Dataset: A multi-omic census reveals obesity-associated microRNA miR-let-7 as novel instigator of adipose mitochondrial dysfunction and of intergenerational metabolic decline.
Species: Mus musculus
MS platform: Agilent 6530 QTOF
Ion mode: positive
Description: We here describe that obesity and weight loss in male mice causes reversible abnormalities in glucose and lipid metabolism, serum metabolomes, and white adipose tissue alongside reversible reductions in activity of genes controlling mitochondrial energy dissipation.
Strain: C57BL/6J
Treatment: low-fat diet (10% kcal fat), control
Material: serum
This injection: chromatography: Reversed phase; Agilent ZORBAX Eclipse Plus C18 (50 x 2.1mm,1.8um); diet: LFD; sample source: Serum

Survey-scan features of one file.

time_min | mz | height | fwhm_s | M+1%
6.32 | 223.169 | 2.1e3 | 2 | -
6.32 | 136.051 | 8.8e2 | 11 | -
6.32 | 348.200 | 8.1e2 | 3 | -
6.33 | 249.114 | 1.5e3 | 2 | -
6.33 | 285.146 | 1.3e3 | 2 | -
6.33 | 332.206 | 7.7e2 | 3 | -
6.33 | 249.206 | 3.7e3 | 3 | -
6.33 | 279.157 | 1.5e3 | 3 | -
6.34 | 271.189 | 4.0e3 | 2 | 18
6.34 | 309.132 | 2.4e3 | 4 | 23
6.34 | 304.175 | 1.0e3 | 3 | -
6.34 | 156.042 | 8.2e2 | 16 | -
6.34 | 118.087 | 1.4e3 | 15 | -
6.34 | 113.059 | 8.9e2 | 2 | -
6.35 | 342.374 | 2.6e3 | 2 | 31
6.35 | 172.166 | 1.5e3 | 3 | -
6.37 | 172.171 | 1.3e3 | 2 | -
6.37 | 130.159 | 1.3e3 | 17 | -
6.37 | 402.242 | 1.2e3 | 3 | -
6.37 | 859.611 | 7.0e2 | 3 | -
6.38 | 367.209 | 1.7e3 | 2 | -
6.38 | 263.134 | 1.4e3 | 2 | -
6.38 | 141.958 | 1.2e3 | 6 | -
6.38 | 182.981 | 1.0e3 | 9 | -
6.38 | 418.280 | 1.0e3 | 4 | -
6.39 | 439.210 | 1.9e3 | 6 | 31
6.39 | 431.202 | 1.7e3 | 2 | -
6.39 | 211.205 | 8.9e2 | 1 | -
6.39 | 406.206 | 7.1e2 | 6 | -
6.39 | 402.357 | 3.2e3 | 2 | 28
6.39 | 114.067 | 1.4e3 | 49 | -
6.39 | 524.370 | 1.0e3 | 14 | -
6.39 | 482.215 | 7.6e2 | 3 | -
6.41 | 269.177 | 1.6e3 | 5 | -
6.41 | 121.169 | 1.0e3 | 11 | -
6.41 | 482.210 | 8.3e2 | 2 | -
6.41 | 440.216 | 7.1e2 | 3 | -
6.42 | 245.081 | 2.5e3 | 2 | -
6.42 | 137.132 | 1.6e3 | 3 | -
6.42 | 223.989 | 9.6e2 | 16 | -
6.42 | 227.201 | 2.2e3 | 2 | -
6.42 | 487.169 | 1.6e3 | 4 | 26
6.42 | 178.122 | 9.0e2 | 6 | -
6.43 | 457.160 | 3.9e3 | 2 | 23
6.43 | 605.222 | 7.5e2 | 2 | -
6.44 | 482.363 | 1.0e3 | 4 | -
6.44 | 526.397 | 8.2e2 | 3 | -
6.44 | 493.239 | 1.1e3 | 6 | -
6.44 | 859.611 | 8.5e2 | 2 | -
6.44 | 482.372 | 7.4e2 | 3 | -
6.45 | 394.318 | 1.0e3 | 1 | -
6.45 | 275.164 | 7.8e2 | 3 | -
6.45 | 199.169 | 3.7e3 | 2 | -
6.45 | 468.309 | 1.6e3 | 2 | -
6.45 | 243.138 | 1.0e3 | 3 | -
6.45 | 443.299 | 8.4e2 | 4 | -
6.45 | 485.188 | 7.0e2 | 4 | -
6.46 | 221.152 | 3.7e3 | 2 | -
6.46 | 387.195 | 3.7e3 | 2 | 28
6.46 | 143.033 | 3.4e3 | 9 | -
6.46 | 425.153 | 3.2e3 | 2 | 15
6.46 | 438.341 | 7.6e2 | 1 | -
6.46 | 217.121 | 4.1e3 | 2 | -
6.47 | 279.097 | 1.2e3 | 2 | -
6.47 | 433.331 | 9.2e2 | 14 | -
6.47 | 337.238 | 7.3e2 | 2 | -
6.48 | 227.124 | 1.7e3 | 6 | -
6.48 | 205.145 | 8.1e2 | 6 | -
6.49 | 335.217 | 8.4e2 | 8 | -
6.49 | 261.144 | 7.7e2 | 2 | -
6.49 | 382.269 | 2.2e3 | 3 | -
6.49 | 351.208 | 8.2e2 | 2 | -
6.49 | 158.961 | 7.3e2 | 6 | -
6.49 | 136.051 | 6.9e2 | 7 | -
6.50 | 90.977 | 7.5e2 | 14 | -
6.50 | 511.099 | 1.1e3 | 2 | -
6.50 | 924.014 | 7.9e2 | 5 | -
6.51 | 59.061 | 7.2e2 | 3 | -
6.51 | 337.227 | 1.3e3 | 5 | -
6.51 | 340.358 | 1.0e3 | 24 | -
6.52 | 278.207 | 9.0e2 | 3 | -
6.52 | 257.302 | 7.7e2 | 4 | -
6.52 | 338.242 | 7.0e2 | 3 | -
6.53 | 300.288 | 1.4e3 | 2 | -
6.53 | 122.091 | 1.2e3 | 3 | -
6.53 | 358.367 | 7.5e2 | 2 | -
6.53 | 183.136 | 1.6e3 | 3 | -
6.53 | 297.242 | 1.1e3 | 4 | -
6.54 | 433.325 | 1.5e3 | 2 | 33
6.54 | 295.192 | 3.6e3 | 2 | -
6.54 | 121.137 | 2.7e3 | 3 | -
6.54 | 486.193 | 2.1e3 | 3 | -
6.54 | 616.456 | 7.2e2 | 4 | -
6.55 | 360.339 | 2.4e3 | 5 | 30
6.55 | 508.264 | 1.1e3 | 4 | -
6.55 | 523.238 | 7.3e2 | 3 | -
6.55 | 332.210 | 7.1e2 | 6 | -
6.55 | 507.256 | 1.3e3 | 6 | -
6.56 | 293.173 | 1.3e3 | 6 | -
6.56 | 521.263 | 9.0e2 | 5 | -
